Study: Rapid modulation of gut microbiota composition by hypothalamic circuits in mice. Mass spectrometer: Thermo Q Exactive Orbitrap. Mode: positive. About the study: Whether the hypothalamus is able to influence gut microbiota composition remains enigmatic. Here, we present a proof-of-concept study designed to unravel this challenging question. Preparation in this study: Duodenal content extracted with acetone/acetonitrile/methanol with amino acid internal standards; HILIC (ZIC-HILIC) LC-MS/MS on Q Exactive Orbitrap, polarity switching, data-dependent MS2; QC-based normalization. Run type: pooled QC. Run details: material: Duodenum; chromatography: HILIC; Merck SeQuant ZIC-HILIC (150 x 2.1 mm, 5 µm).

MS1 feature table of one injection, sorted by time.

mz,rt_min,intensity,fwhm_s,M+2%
156.072,17.49,1.4e5,209,-
70.065,17.49,8.3e4,273,-
81.025,17.49,3.7e4,45,-
115.073,17.49,2.8e4,96,-
202.144,17.49,2.1e4,52,-
243.002,17.49,2.0e4,19,-
82.053,17.55,5.4e4,151,-
183.965,17.55,4.2e4,100,-
172.097,17.55,2.0e4,16,-
284.135,17.60,7.5e4,13,-
310.176,17.60,4.1e4,13,-
84.066,17.60,4.0e4,13,-
113.107,17.60,2.9e4,128,-
129.105,17.60,2.0e4,32,-
72.044,17.60,2.0e4,55,-
74.060,17.65,8.2e5,29,-
288.228,17.65,8.7e4,16,-
85.040,17.65,2.0e4,119,-
150.058,17.76,4.0e5,26,-
213.098,17.76,2.5e5,13,-
83.080,17.76,1.4e5,32,-
270.119,17.76,1.1e5,16,-
235.080,17.76,5.0e4,16,-
153.113,17.76,3.4e4,13,-
292.101,17.76,2.8e4,19,-
157.108,17.76,2.4e4,23,-
60.056,17.76,2.0e4,161,-
88.076,17.81,9.9e5,39,-
79.990,17.81,5.8e5,32,-
141.113,17.81,5.7e5,39,-
84.057,17.81,3.8e5,55,-
209.946,17.81,1.6e5,601,-
158.964,17.81,9.3e4,209,-
289.187,17.81,7.3e4,13,-
243.109,17.81,6.9e4,23,-
158.922,17.81,2.4e4,202,-
265.090,17.81,2.4e4,19,-
156.102,17.81,2.2e4,90,-
175.108,17.81,2.2e4,39,-
376.295,17.87,3.7e4,334,-
331.197,17.87,3.6e4,13,-
141.077,17.87,2.3e4,42,-
304.894,17.87,2.2e4,68,-
239.149,17.87,2.1e4,48,-
246.156,17.92,2.6e5,13,-
513.309,17.92,3.2e4,13,-
393.297,17.92,2.3e4,61,-
302.243,18.03,4.5e4,16,-
167.118,18.03,3.3e4,39,-
251.185,18.03,2.6e4,154,-
353.268,18.03,2.0e4,71,-
151.626,18.08,8.8e5,16,-
319.197,18.08,4.0e4,19,-
164.920,18.08,3.9e4,170,-
215.980,18.08,3.2e4,186,-
154.086,18.08,2.1e4,74,-
82.048,18.14,6.1e5,225,-
123.055,18.14,4.5e5,51,-
102.091,18.14,4.3e5,51,-
276.166,18.14,2.8e5,13,-
349.208,18.14,1.1e5,16,-
110.060,18.14,1.0e5,540,-
96.057,18.14,3.8e4,90,-
275.171,18.14,2.3e4,19,-
189.134,18.19,7.3e5,13,-
170.165,18.19,2.3e5,16,-
90.977,18.19,1.5e5,572,-
83.080,18.19,1.3e5,26,-
232.140,18.19,9.3e4,13,-
84.066,18.19,4.4e4,16,-
291.185,18.19,4.0e4,26,-
168.102,18.19,2.7e4,228,-
299.183,18.19,2.5e4,74,-
324.289,18.19,2.2e4,90,-
76.039,18.24,6.8e5,19,-
305.181,18.24,4.3e4,16,-
118.086,18.30,9.5e5,29,-
218.150,18.30,2.8e5,16,-
83.069,18.30,3.2e4,87,-
226.951,18.30,3.0e4,151,-
192.102,18.30,2.9e4,71,-
234.956,18.30,2.7e4,161,-
195.993,18.30,2.5e4,100,-
80.033,18.30,2.1e4,29,-
83.058,18.35,3.0e5,32,-
128.071,18.35,2.4e5,241,-
139.123,18.35,2.4e4,624,-
196.004,18.35,2.2e4,77,-
135.088,18.35,2.1e4,90,-
208.119,18.35,2.0e4,87,-
76.039,18.40,6.4e5,35,-
197.001,18.40,4.3e5,707,-
67.042,18.40,3.2e5,128,-
66.034,18.40,2.1e5,141,-
61.040,18.40,1.8e5,827,-
289.161,18.40,4.1e4,13,-
129.105,18.40,2.5e4,38,-
328.915,18.40,2.4e4,125,-
141.077,18.40,2.0e4,77,-
150.058,18.46,5.7e5,58,-
141.113,18.46,5.7e5,54,-
248.160,18.46,4.9e5,16,-
102.091,18.46,4.8e5,38,-
270.142,18.46,1.3e5,16,-
81.042,18.46,9.8e4,154,-
171.076,18.46,2.2e4,26,-
157.108,18.46,2.1e4,119,-
161.128,18.51,1.3e5,16,-
204.134,18.56,9.5e4,16,-
144.102,18.56,6.3e4,547,-
283.103,18.56,2.1e4,64,-
151.061,18.62,9.0e5,19,-
262.151,18.62,2.2e5,16,-
60.045,18.62,1.8e5,109,-
139.098,18.62,9.0e4,22,-
118.066,18.62,2.7e4,16,-
227.916,18.62,2.4e4,183,-
239.149,18.62,2.2e4,48,-
226.117,18.62,2.2e4,19,-
300.289,18.62,2.0e4,42,-
74.060,18.67,7.5e5,64,-
136.062,18.67,5.7e5,174,-
83.058,18.67,2.8e5,48,-
268.104,18.67,1.2e5,337,-
142.948,18.67,1.0e5,225,-
83.081,18.67,6.0e4,29,-
96.922,18.67,3.1e4,215,-
206.152,18.72,6.2e4,32,-
261.155,18.72,4.4e4,16,-
143.118,18.72,2.0e4,26,-
275.171,18.78,4.5e4,13,-
163.133,18.78,2.0e4,93,-
118.123,18.78,2.0e4,32,-
123.971,18.83,2.1e4,138,-
425.337,18.88,2.2e4,157,-
139.915,18.94,2.6e4,141,-
225.207,18.94,2.4e4,177,-
102.091,18.99,4.5e5,13,-
84.057,18.99,3.4e5,35,-
234.145,18.99,1.9e5,16,-
130.134,18.99,1.1e5,13,-
256.127,18.99,3.9e4,16,-
106.039,18.99,2.7e4,254,-
171.993,18.99,2.2e4,87,-
76.039,19.04,6.0e5,22,-
79.990,19.04,5.5e5,58,-
83.058,19.04,3.3e5,58,-
83.080,19.04,1.4e5,77,-
114.099,19.04,4.6e4,45,-
199.917,19.04,3.3e4,199,-
183.975,19.04,2.9e4,90,-
180.022,19.04,2.0e4,90,-
109.072,19.10,2.4e4,151,-
110.027,19.15,2.5e4,26,-
138.043,19.15,2.0e4,151,-
208.133,19.20,2.1e4,157,-
126.103,19.26,6.2e5,19,-
142.123,19.26,8.0e4,524,-
109.076,19.26,3.7e4,112,-
76.039,19.31,6.9e5,58,-
79.990,19.31,5.3e5,42,-
141.113,19.31,4.6e5,45,-
150.058,19.31,4.3e5,51,-
123.055,19.31,3.9e5,61,-
83.040,19.31,1.3e5,45,-
108.057,19.31,8.7e4,283,-
114.034,19.31,4.2e4,77,-
96.057,19.31,3.7e4,51,-
243.941,19.31,3.5e4,164,-
181.899,19.31,3.5e4,167,-
191.928,19.31,2.4e4,196,-
102.091,19.36,4.2e5,22,-
190.979,19.36,4.6e4,19,-
188.128,19.36,2.9e4,106,-
134.071,19.36,2.7e4,96,-
192.102,19.36,2.7e4,376,-
129.052,19.36,2.2e4,61,-
175.108,19.36,2.2e4,64,-
179.118,19.36,2.1e4,42,-
74.060,19.42,6.8e5,35,-
260.932,19.42,2.3e4,51,-
216.159,19.42,2.2e4,131,-
175.954,19.47,8.9e4,176,-
124.076,19.47,7.4e4,459,-
293.896,19.47,3.5e4,135,-
236.907,19.47,3.5e4,161,-
198.004,19.47,3.1e4,456,-
166.123,19.47,2.5e4,273,-
155.093,19.47,2.4e4,67,-
127.098,19.47,2.2e4,103,-
304.894,19.47,2.2e4,99,-
118.086,19.52,9.6e5,51,-
123.055,19.52,3.9e5,26,-
192.944,19.52,2.5e5,173,-
60.045,19.52,1.8e5,151,-
174.112,19.52,3.1e4,276,-
136.112,19.52,2.7e4,260,-
125.939,19.52,2.4e4,80,-
171.076,19.52,2.0e4,55,-
208.918,19.58,9.5e4,176,-
154.990,19.58,6.7e4,202,-
277.922,19.58,6.4e4,67,-
227.925,19.58,4.1e4,193,-
161.165,19.58,3.6e4,16,-
243.002,19.58,2.7e4,164,-
218.981,19.58,2.6e4,67,-
164.930,19.58,2.5e4,189,-
114.074,19.58,2.2e4,64,-
201.073,19.58,2.2e4,144,-
239.149,19.58,2.0e4,42,-
116.071,19.63,9.1e5,13,-
102.091,19.63,5.0e5,35,-
148.993,19.63,3.8e5,180,-
84.057,19.63,3.5e5,19,-
75.100,19.63,1.7e5,488,-
140.107,19.63,3.2e4,524,-
257.934,19.63,2.2e4,106,-
174.938,19.63,2.1e4,99,-
80.033,19.63,2.1e4,51,-
135.003,19.69,5.1e4,42,-
228.232,19.69,2.1e4,16,-
165.925,19.79,9.7e4,189,-
134.063,19.79,7.7e4,247,-
250.903,19.79,4.3e4,170,-
154.086,19.79,2.4e4,71,-
210.133,19.79,2.1e4,39,-
74.060,19.84,8.0e5,58,-
136.062,19.84,6.1e5,26,-
131.129,19.84,3.2e5,13,-
352.295,19.84,2.5e4,119,-
128.045,19.84,2.0e4,80,-
215.139,19.95,2.3e4,39,-
118.086,20.01,9.1e5,42,-
132.987,20.01,3.9e4,177,-
167.922,20.01,3.6e4,71,-
230.915,20.01,3.2e4,103,-
164.107,20.01,2.7e4,534,-
266.877,20.01,2.5e4,106,-
84.057,20.06,3.3e5,26,-
113.084,20.06,3.8e4,10,-
82.053,20.06,3.4e4,16,-
134.966,20.06,2.4e4,115,-
154.123,20.06,2.0e4,186,-
188.176,20.11,2.8e5,19,-
136.087,20.11,2.7e4,42,-
155.974,20.27,3.7e4,411,-
198.978,20.33,2.5e4,32,-
181.988,20.38,1.7e5,26,-
143.118,20.38,2.3e4,61,-
136.062,20.43,6.4e5,32,-
84.057,20.43,3.4e5,13,-
159.149,20.43,5.7e4,16,-
196.004,20.43,4.7e4,26,-
172.133,20.43,3.7e4,263,-
114.100,20.43,2.9e4,22,-
114.035,20.43,2.9e4,61,-
81.065,20.43,2.7e4,22,-
105.039,20.43,2.3e4,93,-
102.091,20.49,5.9e5,32,-
83.081,20.49,1.1e5,35,-
224.971,20.49,3.3e4,58,-
95.064,20.49,2.6e4,22,-
184.108,20.49,2.4e4,55,-
72.044,20.49,2.2e4,170,-
340.921,20.49,2.2e4,26,-
166.098,20.49,2.1e4,58,-
125.986,20.54,1.9e5,48,-
186.019,20.54,7.2e4,51,-
142.098,20.54,3.9e4,35,-
96.057,20.54,3.3e4,29,-
185.023,20.54,2.3e4,32,-
235.000,20.54,2.3e4,38,-
208.039,20.59,4.4e5,45,-
193.974,20.59,3.0e5,51,-
184.003,20.59,2.5e5,55,-
102.034,20.59,1.3e5,38,-
114.062,20.59,9.9e4,93,-
296.971,20.59,7.5e4,32,-
186.007,20.59,7.3e4,45,-
213.018,20.59,6.2e4,38,-
129.139,20.59,6.0e4,29,-
140.002,20.59,5.9e4,45,-
139.018,20.59,5.8e4,48,-
313.961,20.59,5.7e4,35,-
171.006,20.59,5.6e4,45,-
237.925,20.59,4.6e4,48,-
329.933,20.59,3.9e4,48,-
323.931,20.59,3.7e4,22,-
81.026,20.59,3.2e4,61,-
227.954,20.59,2.7e4,67,-
84.959,20.59,2.5e4,29,-
152.947,20.59,2.4e4,38,-
118.086,20.65,8.6e5,22,-
181.028,20.65,6.4e5,45,-
225.029,20.65,3.6e5,55,-
227.034,20.65,1.3e5,38,-
122.547,20.65,9.0e4,38,-
220.934,20.65,7.7e4,48,-
312.943,20.65,7.2e4,42,-
200.023,20.65,3.8e4,32,-
255.944,20.65,3.1e4,32,-
302.914,20.65,2.7e4,64,-
198.011,20.65,2.3e4,55,-
142.976,20.65,2.3e4,39,-
264.025,20.65,2.1e4,42,-
271.916,20.65,2.0e4,38,-
112.112,20.65,2.0e4,64,-
84.057,20.70,3.3e5,16,-
207.989,20.70,6.7e4,45,-
241.049,20.70,3.0e4,42,-
295.941,20.70,2.4e4,90,-
251.990,20.75,7.2e4,55,-
203.009,20.75,3.2e4,77,-
222.999,20.75,3.0e4,67,-
339.904,20.75,2.3e4,48,-
207.159,20.75,2.0e4,90,-
79.990,20.81,5.3e5,241,-
268.980,20.81,9.5e4,67,-
210.964,20.81,9.1e4,61,-
222.055,20.81,4.7e4,48,-
241.961,20.81,4.6e4,83,-
230.211,20.81,3.2e4,154,-
190.126,20.81,2.7e4,505,-
237.006,20.81,2.6e4,35,-
244.035,20.86,3.4e4,55,-
288.922,20.86,2.2e4,61,-
305.912,20.86,2.1e4,48,-
130.065,20.86,2.1e4,425,-
353.268,20.86,2.1e4,232,-
240.096,20.86,2.1e4,234,-
163.133,20.86,2.1e4,170,-
268.922,20.86,2.0e4,32,-
155.093,20.91,2.6e4,51,-
243.958,20.91,2.2e4,32,-
118.086,20.97,7.4e5,13,-
102.091,21.02,6.3e5,26,-
141.113,21.02,4.6e5,74,-
123.055,21.02,4.3e5,106,-
67.042,21.02,3.0e5,106,-
194.118,21.02,1.9e5,923,-
69.045,21.02,1.8e5,614,-
83.040,21.02,1.2e5,67,-
610.540,21.02,4.0e4,508,-
312.932,21.02,2.6e4,61,-
113.107,21.02,2.1e4,90,-
73.076,21.02,2.0e4,22,-
134.063,21.08,6.6e4,293,-
95.063,21.08,2.4e4,48,-
66.034,21.13,1.9e5,119,-
83.081,21.13,1.2e5,22,-
114.063,21.13,8.4e4,71,-
154.061,21.18,3.2e4,161,-
118.086,21.24,8.7e5,68,-
61.029,21.29,2.4e5,257,-
76.076,21.29,2.1e5,511,-
83.080,21.29,1.2e5,48,-
216.159,21.29,2.0e4,42,-
83.065,21.34,7.8e4,13,-
215.139,21.34,2.2e4,93,-
79.021,21.40,3.0e4,611,-
146.092,21.40,2.0e4,97,-
96.044,21.56,1.7e5,685,-
97.040,21.56,7.3e4,1035,-
82.048,21.61,5.6e5,74,-
123.055,21.61,3.7e5,13,-
108.057,21.61,7.4e4,35,-
114.034,21.61,2.6e4,280,-
301.885,21.61,2.4e4,42,-
137.107,21.61,2.4e4,42,-
81.026,21.66,3.2e4,29,-
171.993,21.72,2.1e4,106,-
159.124,21.72,2.0e4,74,-
83.081,21.77,1.0e5,29,-
162.091,21.77,2.0e4,87,-
89.107,21.83,9.3e5,19,-
72.081,21.83,4.7e5,29,-
123.055,21.88,3.9e5,29,-
116.082,21.93,2.2e4,109,-
115.070,22.04,5.2e5,64,-
223.962,22.04,4.9e4,196,-
208.133,22.04,2.0e4,167,-
168.102,22.09,2.4e4,226,-
141.113,22.15,4.1e5,45,-
83.040,22.15,1.1e5,45,-
195.005,22.15,3.2e4,174,-
156.102,22.15,2.9e4,199,-
229.155,22.15,2.7e4,190,-
105.110,22.15,2.5e4,26,-
352.295,22.15,2.4e4,64,-
114.100,22.15,2.3e4,19,-
164.920,22.15,2.3e4,64,-
184.933,22.15,2.0e4,39,-
98.096,22.15,2.0e4,19,-
218.981,22.26,2.4e4,68,-
95.057,22.31,3.0e4,116,-
232.912,22.31,2.4e4,113,-
83.068,22.31,2.1e4,19,-
74.060,22.36,8.5e5,16,-
123.055,22.36,3.9e5,26,-
84.057,22.36,3.5e5,48,-
